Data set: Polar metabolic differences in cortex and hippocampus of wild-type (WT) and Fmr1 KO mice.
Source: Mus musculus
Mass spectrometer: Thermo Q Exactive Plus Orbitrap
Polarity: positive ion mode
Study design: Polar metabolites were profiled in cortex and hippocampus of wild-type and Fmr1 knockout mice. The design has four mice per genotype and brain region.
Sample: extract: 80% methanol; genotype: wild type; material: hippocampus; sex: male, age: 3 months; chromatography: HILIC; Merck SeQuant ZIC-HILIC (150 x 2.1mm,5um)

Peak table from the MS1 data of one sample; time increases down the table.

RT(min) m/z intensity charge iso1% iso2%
0.12 158.083 6.5e4 - - -
0.20 177.127 3.5e4 - - -
0.20 163.098 3.0e4 - - -
0.22 98.072 1.8e5 - - -
0.22 158.083 6.4e4 - - -
0.22 171.157 5.3e4 - - -
0.22 168.065 3.3e4 - - -
0.22 151.112 2.4e4 - - -
0.24 149.074 1.2e5 - - -
0.24 329.071 9.0e4 - - -
0.24 221.117 2.5e4 - - -
0.24 173.165 2.4e4 - - -
0.24 143.040 2.4e4 - - -
0.24 165.139 2.4e4 - - -
0.24 165.091 2.3e4 - - -
0.24 90.018 2.1e4 - - -
0.24 304.175 2.1e4 - - -
0.27 222.112 3.1e4 - - -
0.27 198.149 2.7e4 - - -
0.32 206.067 3.8e4 - - -
0.32 208.169 2.3e4 - - -
0.34 137.096 2.3e4 - - -
0.37 185.082 3.4e4 - - -
0.37 267.195 2.6e4 - - -
0.39 405.199 3.0e4 - - -
0.39 209.154 2.4e4 - - -
0.41 151.075 2.9e4 - - -
0.41 82.066 2.6e4 - - -
0.44 74.072 1.0e5 - - -
0.44 154.097 3.1e4 - - -
0.44 106.065 2.7e4 - - -
0.44 169.097 2.4e4 - - -
0.44 120.091 2.3e4 - - -
0.46 148.087 3.0e4 - - -
0.46 108.056 2.7e4 - - -
0.46 194.097 2.7e4 - - -
0.46 196.133 2.6e4 - - -
0.46 214.180 2.3e4 - - -
0.49 261.131 2.8e4 - - -
0.49 148.076 2.4e4 - - -
